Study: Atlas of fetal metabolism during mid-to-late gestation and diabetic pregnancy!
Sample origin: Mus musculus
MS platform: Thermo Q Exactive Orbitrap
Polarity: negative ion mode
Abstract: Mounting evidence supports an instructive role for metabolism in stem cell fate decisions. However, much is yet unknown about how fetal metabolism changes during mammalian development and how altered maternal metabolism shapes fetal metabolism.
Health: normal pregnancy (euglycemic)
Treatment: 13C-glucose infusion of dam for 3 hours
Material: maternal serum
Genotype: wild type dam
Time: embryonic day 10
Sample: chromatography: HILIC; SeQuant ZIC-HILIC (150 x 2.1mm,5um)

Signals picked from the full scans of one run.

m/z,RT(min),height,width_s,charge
183.0300,0.26,8.1e4,14,-
182.9910,0.32,1.2e5,17,-
182.9373,0.32,1.1e5,20,-
182.9297,0.32,5.6e4,41,-
184.9341,0.32,3.7e4,17,-
166.0309,0.32,3.1e4,14,-
166.0638,0.38,1.4e4,65,-
94.9695,0.38,1.3e4,17,-
167.0520,0.61,2.3e4,24,-
94.9911,0.66,1.3e4,14,-
166.0776,0.72,2.5e4,17,-
184.9681,0.89,2.2e4,61,-
165.9969,1.01,2.4e4,48,-
94.9912,1.01,1.7e4,24,-
167.0519,1.06,2.1e4,24,-
183.0292,1.12,1.2e5,31,-
166.1088,1.12,3.2e4,20,-
154.9454,1.12,2.4e4,61,-
182.8942,1.18,4.5e4,24,-
172.9562,1.24,2.0e5,61,-
182.9301,1.24,3.0e4,24,-
343.0617,1.24,2.2e4,58,-
173.9559,1.24,1.9e4,68,-
182.9905,1.40,1.2e5,13,-
182.8979,1.40,1.0e5,44,-
857.5143,1.45,4.3e5,12,-
485.2122,1.45,4.0e5,20,-
311.1407,1.45,3.6e5,15,-
307.2629,1.49,5.6e5,28,-
485.2224,1.49,5.3e5,20,-
339.3248,1.49,4.1e5,20,-
395.3874,1.49,3.7e5,12,-
335.1508,1.49,3.5e5,25,-
325.3097,1.49,3.1e5,28,-
326.1454,1.49,3.1e5,17,-
266.2238,1.49,2.8e5,15,-
250.1926,1.49,2.7e5,9,-
226.1924,1.49,2.4e5,28,-
428.2058,1.49,2.3e5,22,-
331.2627,1.54,5.5e5,20,-
309.2783,1.54,4.8e5,19,-
297.2783,1.54,4.4e5,20,-
279.2794,1.54,4.3e5,22,-
486.5724,1.54,3.7e5,14,-
309.0144,1.54,3.7e5,26,-
279.3574,1.54,3.7e5,22,-
547.6260,1.54,3.6e5,17,-
483.2613,1.54,3.4e5,14,-
281.2953,1.54,3.4e5,14,-
333.1351,1.54,2.7e5,20,-
265.2163,1.54,2.5e5,20,-
281.3733,1.54,2.4e5,19,-
381.3716,1.54,2.3e5,12,-
70.8157,1.54,2.2e5,22,-
121.5716,1.54,2.1e5,22,-
136.8210,1.54,1.7e5,20,-
90.9517,1.54,1.7e5,17,-
280.2965,1.59,5.5e5,28,-
239.2002,1.59,5.3e5,19,-
344.1519,1.59,4.7e5,19,-
299.2577,1.59,4.6e5,25,-
321.1722,1.59,3.0e5,19,-
235.1690,1.59,2.7e5,42,-
295.2629,1.59,2.4e5,22,-
637.3032,1.59,2.3e5,17,-
279.2846,1.63,5.3e5,19,-
195.1375,1.63,5.3e5,25,-
283.1378,1.63,5.3e5,14,-
485.5538,1.63,5.3e5,17,-
249.1846,1.63,5.0e5,19,-
536.5018,1.63,4.7e5,19,-
255.2599,1.63,4.5e5,16,-
279.1087,1.63,4.4e5,22,-
256.2810,1.63,3.8e5,25,-
547.4243,1.63,3.6e5,25,-
283.2144,1.63,3.6e5,36,-
486.0019,1.63,3.5e5,19,-
848.5889,1.63,3.5e5,25,-
346.1754,1.63,3.2e5,11,-
343.2473,1.63,3.2e5,19,-
249.1483,1.63,3.1e5,28,-
279.1842,1.63,3.1e5,22,-
371.1119,1.63,3.0e5,14,-
546.9387,1.63,2.8e5,22,-
281.1232,1.63,2.7e5,22,-
279.3526,1.63,2.4e5,17,-
295.2259,1.63,2.3e5,31,-
287.2293,1.63,2.2e5,22,-
254.1399,1.63,2.1e5,25,-
211.1689,1.63,2.0e5,11,-
307.2740,1.63,1.9e5,22,-
315.2161,1.68,5.5e5,14,-
183.1373,1.68,5.3e5,14,-
209.1167,1.68,4.9e5,17,-
619.2858,1.68,4.5e5,19,-
275.2002,1.68,4.2e5,19,-
412.1749,1.68,4.1e5,11,-
341.2789,1.68,3.8e5,28,-
255.1785,1.68,3.8e5,14,-
239.0584,1.68,3.7e5,28,-
243.1952,1.68,3.5e5,11,-
252.2319,1.68,3.3e5,14,-
429.1537,1.68,3.3e5,19,-
283.3178,1.68,2.9e5,36,-
239.1277,1.68,2.7e5,22,-
233.1534,1.68,2.6e5,28,-
204.1013,1.68,2.5e5,17,-
209.1532,1.68,2.4e5,19,-
248.0789,1.68,2.1e5,25,-
415.3190,1.68,1.7e5,17,-
145.0489,1.72,5.4e5,19,-
278.2636,1.72,4.5e5,19,-
240.1593,1.72,3.7e5,17,-
91.2425,1.72,3.4e5,25,-
149.0226,1.72,3.1e5,25,-
215.1637,1.72,3.0e5,17,-
329.2312,1.72,2.9e5,14,-
223.1325,1.72,2.1e5,25,-
70.3166,1.72,1.9e5,17,-
119.0482,1.72,1.6e5,22,-
182.9351,1.72,1.5e5,130,-
437.2648,1.77,5.2e5,28,-
187.1322,1.77,5.1e5,14,-
280.2884,1.77,5.1e5,33,-
280.3323,1.77,4.6e5,25,-
278.3729,1.77,4.3e5,25,-
313.2368,1.77,4.1e5,19,-
606.3368,1.77,4.0e5,22,-
278.2001,1.77,3.9e5,22,-
156.1139,1.77,3.9e5,11,-
476.2757,1.77,3.8e5,22,-
339.2271,1.77,3.2e5,22,-
341.2425,1.77,2.8e5,14,-
290.2112,1.77,2.7e5,19,-
210.1485,1.77,2.7e5,19,-
295.1534,1.77,2.3e5,20,-
197.1166,1.77,2.1e5,19,-
283.1541,1.77,1.3e5,17,-
153.0904,1.77,1.1e5,25,-
279.1223,1.82,5.1e5,14,-
433.2334,1.82,4.9e5,22,-
281.3212,1.82,4.1e5,30,-
278.3016,1.82,3.9e5,30,-
149.1060,1.82,3.7e5,11,-
554.3063,1.82,3.4e5,20,-
602.3073,1.82,3.3e5,25,-
113.0591,1.82,3.3e5,28,-
311.2213,1.82,3.3e5,17,-
256.2534,1.82,3.1e5,28,-
226.1434,1.82,3.1e5,25,-
324.2166,1.82,2.8e5,30,-
435.2493,1.82,2.8e5,20,-
280.3066,1.82,2.7e5,25,-
273.1334,1.82,2.2e5,22,-
299.1481,1.82,2.2e5,19,-
330.2635,1.82,2.0e5,14,-
295.0808,1.82,1.8e5,19,-
285.1690,1.82,1.7e5,22,-
184.1327,1.86,5.0e5,17,-
433.1485,1.86,4.9e5,19,-
198.1120,1.86,4.0e5,14,-
242.1748,1.86,3.7e5,11,-
227.1274,1.86,3.2e5,20,-
570.3383,1.86,3.2e5,22,-
358.1853,1.86,2.9e5,11,-
151.0383,1.86,2.7e5,25,-
159.1372,1.86,2.7e5,11,-
241.1066,1.86,2.5e5,14,-
150.9467,1.86,2.4e5,14,-
85.0278,1.86,2.4e5,30,-
239.1388,1.86,2.0e5,31,-
528.2917,1.86,2.0e5,11,-
389.1954,1.86,1.9e5,17,-
405.2628,1.91,4.1e5,14,-
185.1166,1.91,3.9e5,22,-
391.2832,1.91,3.2e5,14,-
359.1846,1.91,3.1e5,20,-
343.1895,1.91,2.7e5,17,-
208.1328,1.91,2.1e5,11,-
309.2054,1.91,2.1e5,11,-
537.3276,1.91,1.9e5,14,-
259.1537,1.91,1.7e5,17,-
283.1903,1.96,5.6e5,14,-
514.2819,1.96,4.9e5,11,-
130.0937,1.96,4.8e5,8,-
145.1216,1.96,4.7e5,11,-
285.1246,1.96,3.6e5,11,-
183.1011,1.96,3.4e5,22,-
201.1116,1.96,2.7e5,14,-
225.1117,1.96,2.6e5,22,-
173.1166,1.96,2.6e5,19,-
445.1122,1.96,2.3e5,11,-
213.1118,1.96,2.0e5,25,-
243.1223,1.96,1.9e5,17,-
198.1483,1.96,1.7e5,11,-
156.1013,1.96,1.5e5,30,-
229.1431,1.96,1.5e5,17,-
281.1742,2.00,5.3e5,11,-
269.1745,2.00,5.1e5,14,-
188.0371,2.00,5.0e5,8,-
242.1385,2.00,4.6e5,11,-
145.0852,2.00,4.4e5,8,-
185.0803,2.00,3.8e5,19,-
187.0960,2.00,3.8e5,11,-
169.0853,2.00,3.7e5,22,-
216.1226,2.00,3.6e5,11,-
163.0148,2.00,3.4e5,8,-
255.1589,2.00,2.9e5,25,-
215.0910,2.00,2.9e5,8,-
267.1589,2.00,2.6e5,14,-
293.1752,2.00,2.6e5,44,-
214.1432,2.00,2.5e5,11,-
321.2053,2.00,2.3e5,8,-
197.0803,2.00,2.3e5,28,-
347.2210,2.00,2.3e5,8,-
211.0961,2.00,2.2e5,11,-
245.1379,2.00,2.0e5,11,-
189.1116,2.00,2.0e5,11,-
164.9764,2.00,1.9e5,8,-
285.1327,2.00,1.9e5,28,-
297.0963,2.00,1.5e5,11,-
259.1173,2.00,1.4e5,17,-
213.0754,2.00,1.2e5,29,-
238.1263,2.00,1.2e5,35,-
171.0646,2.00,1.1e5,20,-
182.9372,2.00,1.1e5,17,-
158.0804,2.05,4.4e5,36,-
283.1174,2.05,4.2e5,20,-
295.1170,2.05,3.7e5,20,-
243.1588,2.05,3.5e5,17,-
321.1453,2.05,3.0e5,11,-
121.0747,2.05,2.3e5,14,-
203.0908,2.05,2.0e5,30,-
215.0005,2.05,1.4e5,17,-
182.9875,2.05,1.3e5,86,-
171.0104,2.14,2.7e5,24,-
137.0226,2.14,2.4e5,21,-
203.0004,2.14,1.1e5,12,-
182.9539,2.14,9.0e4,21,-
156.0648,2.19,2.0e5,48,-
280.1421,2.19,1.4e5,30,-
144.1012,2.19,9.8e4,24,-
434.1327,2.19,6.9e4,12,-
149.0480,2.19,4.9e4,18,-
665.2981,2.24,4.7e5,24,1
206.0208,2.24,1.8e5,25,-
214.9865,2.24,1.2e5,15,-
103.0747,2.24,1.1e5,25,-
242.0058,2.24,1.1e5,21,-
249.0868,2.24,1.0e5,45,-
161.1166,2.24,8.5e4,27,-
78.9570,2.24,5.9e4,18,-
222.9997,2.24,4.2e4,15,-
171.1122,2.29,1.1e5,30,-
148.9796,2.29,6.6e4,21,-
204.1225,2.29,4.9e4,30,-
417.1172,2.29,4.8e4,52,-
200.0371,2.34,1.2e5,40,-
182.9708,2.34,8.7e4,56,-
193.0161,2.34,3.8e4,27,-
283.0811,2.34,3.5e4,33,-
186.1119,2.39,5.4e5,58,1
206.1381,2.39,2.1e5,43,-
173.9850,2.39,1.4e5,21,-
253.0162,2.39,1.1e5,18,-
98.0231,2.39,7.3e4,267,-
337.2004,2.39,6.0e4,43,-
271.0938,2.39,3.8e4,43,-
116.9268,2.39,3.7e4,136,-
182.8970,2.44,1.1e5,55,-
187.0595,2.44,4.7e4,104,-
121.0278,2.50,5.5e5,43,1
245.0918,2.50,2.0e5,43,1
138.0179,2.50,1.0e5,93,-
99.0071,2.50,8.9e4,43,-
728.3730,2.50,5.8e4,25,-
337.0370,2.50,4.9e4,31,-
139.0052,2.50,4.1e4,71,-
160.0421,2.50,4.0e4,40,-
175.0958,2.50,3.4e4,43,-
411.1866,2.50,3.2e4,25,-
127.0496,2.50,3.1e4,43,-
133.0852,2.55,4.4e5,28,-
241.0816,2.55,3.9e5,31,1
277.0584,2.55,6.9e4,31,-
121.0390,2.60,2.6e5,21,-
98.9541,2.60,1.6e5,15,-
304.0770,2.60,7.1e4,31,-
242.0115,2.60,4.4e4,28,-
217.0702,2.60,4.2e4,52,-
185.0437,2.60,3.4e4,59,-
277.1065,2.60,3.3e4,21,-
160.0681,2.60,2.5e4,18,-
126.0543,2.60,2.1e4,63,-
146.0264,2.65,1.5e5,40,-
263.0581,2.65,1.3e5,47,-
217.0160,2.65,8.0e4,28,-
381.2263,2.65,3.6e4,49,-
219.0860,2.65,2.7e4,101,-
176.0370,2.70,3.4e5,43,-
144.0648,2.70,2.1e5,47,-
727.3693,2.70,1.3e5,28,-
131.0332,2.70,6.5e4,94,-
237.0899,2.70,6.2e4,138,-
174.0213,2.70,3.5e4,31,-
182.9766,2.70,3.0e4,73,-
101.0227,2.75,2.0e5,43,-
133.0494,2.75,6.7e4,59,-
186.0754,2.75,6.1e4,56,-
173.0438,2.75,6.0e4,69,-
637.3379,2.75,4.0e4,12,-
351.1560,2.75,3.7e4,31,-
165.0304,2.75,2.0e4,25,-
195.0647,2.75,1.8e4,19,-
242.9814,2.80,1.9e5,40,-
100.0209,2.80,8.4e4,44,-
199.0165,2.80,3.3e4,22,-
182.9445,2.80,3.0e4,60,-
166.9556,2.80,2.9e4,139,-
152.9845,2.80,2.7e4,28,-
114.0543,2.80,2.6e4,92,-
329.0988,2.80,2.4e4,31,-
319.1297,2.80,2.0e4,22,-
142.0492,2.85,2.5e5,44,1
361.0441,2.85,1.7e5,56,1
144.0107,2.85,1.1e5,41,-
194.0111,2.85,6.5e4,37,-
231.0757,2.85,6.0e4,38,-
367.0798,2.85,5.3e4,16,-
126.9855,2.85,3.3e4,22,-
174.0542,2.85,3.1e4,32,-
96.9584,2.85,2.5e4,19,-
348.1281,2.85,2.2e4,31,-
114.0180,2.85,2.0e4,60,-
277.1179,2.85,1.8e4,51,-
188.0006,2.90,1.4e5,19,-
191.0809,2.90,9.6e4,41,-
211.0360,2.90,7.1e4,44,-
177.0211,2.90,6.3e4,28,-
224.0312,2.90,4.7e4,32,-
229.1178,2.90,4.5e4,53,-
413.1365,2.90,3.9e4,25,-
184.9508,2.90,3.1e4,91,-
137.0338,2.90,2.8e4,99,-
192.0318,2.90,2.1e4,38,-
85.0278,2.96,3.9e5,41,1
199.0595,2.96,2.3e5,16,1
155.0695,2.96,1.9e5,16,-
188.0912,2.96,1.4e5,99,-
154.0617,2.96,1.2e5,16,-
186.0544,2.96,7.4e4,41,-
127.0383,2.96,7.4e4,77,-
113.0339,2.96,5.1e4,32,-
151.0053,2.96,4.0e4,51,-
180.0321,2.96,3.7e4,83,-
184.9306,2.96,3.7e4,53,-
97.0642,2.96,3.3e4,13,-
220.9747,2.96,3.2e4,19,-
255.0870,2.96,2.9e4,51,-
114.0669,2.96,2.9e4,41,-
166.1093,2.96,2.8e4,155,-
138.0542,2.96,2.7e4,50,-
459.0917,2.96,2.5e4,22,-
83.0486,2.96,2.3e4,16,-
284.0875,2.96,2.3e4,22,-
195.0413,2.96,2.2e4,16,-
119.0696,3.01,1.3e5,32,-
353.0641,3.01,5.2e4,22,-
169.0160,3.01,4.1e4,29,-
263.0434,3.01,3.7e4,19,-
210.0427,3.01,2.8e4,35,-
427.1336,3.01,2.7e4,13,-
204.9798,3.01,1.9e4,13,-
168.9977,3.01,1.8e4,29,-
265.0397,3.01,1.6e4,16,-
397.1708,3.06,3.0e4,26,-
430.1234,3.06,2.9e4,22,-
152.0447,3.06,2.3e4,32,-
111.0058,3.06,1.8e4,35,-
387.0670,3.06,1.7e4,25,-
227.0658,3.12,2.5e5,32,1
445.0761,3.12,1.1e5,29,1
133.9899,3.12,7.1e4,29,-
290.0616,3.12,6.5e4,32,1
713.3540,3.12,3.9e4,25,1
162.0213,3.12,3.7e4,50,-
153.0305,3.12,3.6e4,48,-
230.0759,3.12,3.1e4,26,-
311.0482,3.12,1.9e4,26,-
227.9957,3.17,5.8e4,29,-
151.0148,3.17,4.7e4,58,-
197.9617,3.17,4.3e4,26,-
114.0284,3.17,2.5e4,26,-
203.9955,3.17,2.4e4,22,-
111.0309,3.17,1.8e4,23,-
103.0493,3.22,1.1e5,16,-
226.0470,3.22,8.3e4,32,-
103.0114,3.22,6.5e4,19,-
432.1391,3.22,4.7e4,23,-
233.0110,3.22,4.2e4,35,-
